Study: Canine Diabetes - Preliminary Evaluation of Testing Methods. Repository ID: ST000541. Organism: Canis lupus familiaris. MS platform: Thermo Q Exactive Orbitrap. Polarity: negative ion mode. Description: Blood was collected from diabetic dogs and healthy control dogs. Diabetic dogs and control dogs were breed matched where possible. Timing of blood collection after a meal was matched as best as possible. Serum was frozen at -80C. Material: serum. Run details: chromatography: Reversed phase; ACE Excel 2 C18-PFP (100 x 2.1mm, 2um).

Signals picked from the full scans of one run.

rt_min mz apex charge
9.76 245.049 3.0e6 1
9.85 201.113 1.5e6 1
9.92 215.038 5.1e6 1
9.93 213.023 1.3e6 1
9.93 213.113 1.0e6 1
9.96 141.050 6.2e6 1
9.98 171.103 4.2e6 1
9.99 137.024 2.0e6 1
9.99 214.145 7.4e5 1
9.99 160.842 1.6e6 -
9.99 162.839 1.4e6 1
10.00 405.991 6.5e5 -
10.00 514.284 2.3e7 1
10.00 223.007 1.0e6 1
10.00 817.392 7.6e5 1
10.00 206.046 1.0e8 1
10.00 280.119 9.2e7 1
10.00 561.245 1.4e7 1
10.00 583.227 5.4e6 1
10.00 163.040 2.5e6 1
10.00 119.050 2.1e6 1
10.00 316.095 1.6e6 1
10.00 326.125 6.5e5 1
10.01 410.076 8.4e5 -
10.02 348.106 4.0e6 1
10.10 257.139 1.0e6 1
10.24 106.041 9.1e5 1
10.25 159.103 9.2e5 1
10.28 196.025 2.6e6 1
10.30 106.041 7.1e5 1
10.34 369.228 3.2e6 1
10.44 229.054 2.0e6 1
10.44 215.129 6.8e5 1
10.49 253.108 3.3e6 1
10.55 242.176 3.4e6 1
10.55 168.030 7.0e5 1
10.62 225.150 9.2e5 1
10.67 498.289 1.6e6 1
10.68 335.125 7.4e5 1
10.68 254.093 7.2e5 1
10.70 293.139 1.5e6 1
10.76 369.228 8.2e5 1
10.88 156.067 5.0e7 1
10.88 230.140 3.1e7 1
10.88 298.127 3.7e6 1
10.88 483.269 1.2e6 1
10.88 288.098 7.3e5 -
10.93 267.124 5.2e6 1
10.95 329.233 4.8e6 1
10.95 556.325 8.6e5 1
11.01 239.092 7.6e5 1
11.06 91.003 1.2e7 -
11.07 425.182 8.5e5 1
11.07 329.233 5.0e6 1
11.13 83.025 1.1e6 -
11.21 169.087 1.4e6 1
11.24 213.015 7.6e5 1
11.41 322.083 7.9e5 -
11.42 190.051 1.1e8 1
11.42 264.124 7.8e7 1
11.42 529.255 6.6e6 1
11.42 332.111 4.6e6 1
11.42 551.237 2.6e6 1
11.42 147.045 2.6e6 1
11.42 300.100 8.5e5 1
11.44 590.248 9.5e5 1
11.44 568.266 3.2e6 1
11.45 229.062 2.8e7 1
11.45 629.259 1.1e6 1
11.45 303.135 3.7e7 1
11.45 607.277 3.7e6 1
11.46 371.122 3.2e6 1
11.49 83.025 9.3e5 -
11.63 180.103 1.5e6 1
11.66 329.233 3.6e6 1
11.67 195.913 3.6e6 1
11.67 199.907 1.1e6 1
12.11 293.176 4.7e6 1
12.17 309.171 8.5e5 1
12.32 112.986 7.0e6 -
12.38 190.928 7.1e5 1
12.53 420.250 4.2e6 1
12.53 410.221 8.6e5 1
12.53 374.244 6.8e5 1
12.55 586.315 9.8e5 1
12.60 239.129 8.6e5 1
12.68 586.315 3.0e6 1
12.68 311.186 8.3e5 1
12.76 293.176 8.5e6 1
12.77 315.254 9.5e5 1
12.80 538.315 1.5e6 1
12.82 279.196 7.6e5 1
12.95 315.254 4.5e6 1
12.97 564.330 4.0e6 1
12.99 588.330 2.7e6 1
13.00 612.330 9.4e5 1
13.04 476.278 2.0e6 1
13.04 524.278 1.0e6 1
13.04 500.278 1.0e6 1
13.11 612.330 2.4e6 1
13.12 588.330 6.1e6 1
13.12 129.936 7.5e5 -
13.12 173.926 1.1e6 -
13.13 564.330 1.8e7 1
13.13 554.302 6.6e5 1
13.13 632.318 8.8e5 1
13.14 293.176 7.3e5 1
13.30 194.082 2.0e6 1
13.34 614.346 8.9e5 1
13.38 540.330 3.2e6 1
13.44 452.278 1.1e6 1
13.46 590.346 7.2e5 1
13.54 277.144 1.2e6 1
13.56 540.330 2.2e7 1
13.56 608.318 1.1e6 1
13.56 530.302 8.6e5 1
13.56 612.261 1.1e6 -
13.58 566.346 1.2e6 1
13.63 478.294 8.0e5 1
13.74 566.346 8.7e6 1
13.98 221.154 8.5e5 1
14.09 554.346 6.6e5 1
14.20 233.154 8.3e5 1
14.32 239.067 8.2e5 1
14.44 299.259 8.3e5 1
14.46 568.362 1.7e6 1
14.48 480.309 1.1e6 1
14.57 299.259 6.7e5 1
14.65 568.362 1.2e7 1
14.65 640.292 1.3e6 1
14.65 636.349 6.7e5 1
15.07 854.592 1.1e6 -
15.19 131.036 9.8e5 1
15.19 145.052 9.2e5 1
15.19 130.041 8.7e5 1
15.19 116.025 8.3e5 1
15.24 250.145 2.1e6 1
15.32 301.217 1.2e6 1
15.50 508.971 7.5e5 1
15.62 83.025 1.6e6 1
15.73 327.233 3.6e6 1
15.97 303.233 2.1e6 1
16.24 131.036 1.1e6 1
16.24 107.036 9.4e5 -
16.30 605.405 1.1e6 -
16.33 106.041 1.0e7 1
16.34 145.052 1.0e6 1
16.34 109.041 9.1e5 -
16.34 130.041 8.4e5 1
16.34 116.025 6.9e5 1
16.34 120.057 6.5e5 -
16.57 131.036 7.5e5 -
16.81 118.927 1.1e6 -
16.81 184.916 7.9e5 -
16.82 116.928 4.6e7 -
16.82 117.929 5.2e6 -
16.84 101.934 1.0e6 -
16.85 114.934 2.3e6 -
16.85 115.921 1.4e6 -
16.86 216.853 1.1e6 -
16.86 134.895 3.9e6 -
16.86 160.935 1.4e6 -
16.87 831.595 7.2e5 -
16.88 192.929 9.9e5 -
16.88 136.891 1.3e6 -
16.88 134.865 1.3e6 -
16.90 144.923 8.9e6 -
16.90 100.933 7.5e6 -
16.90 132.868 1.2e6 -
16.98 830.592 1.4e6 -
16.98 135.971 8.6e5 -
16.99 146.923 1.1e6 -
17.02 92.025 1.1e7 1
17.02 110.036 4.4e6 1
17.02 107.036 3.4e6 1
17.02 99.020 1.6e6 1
17.02 95.025 1.1e6 -
17.02 124.015 9.1e5 -
17.02 123.031 7.7e5 1
17.02 131.036 2.4e7 1
17.02 122.036 5.8e6 -
17.02 133.052 3.8e6 1
17.02 147.031 2.3e6 1
17.02 158.047 2.1e6 -
17.02 172.063 2.0e6 1
17.02 120.057 1.6e6 1
17.02 149.047 1.5e6 1
17.02 120.044 1.2e6 -
17.02 161.047 1.1e6 1
17.02 135.031 8.2e5 -
17.02 146.047 8.0e5 1
17.02 147.068 7.3e5 1
17.02 174.042 7.2e5 -
17.02 134.060 7.2e5 1
17.02 197.058 7.1e5 -
17.02 121.052 7.0e5 1
17.03 107.012 7.2e5 -
17.03 83.025 2.5e7 1
17.03 106.041 1.3e7 1
17.03 82.017 9.5e5 -
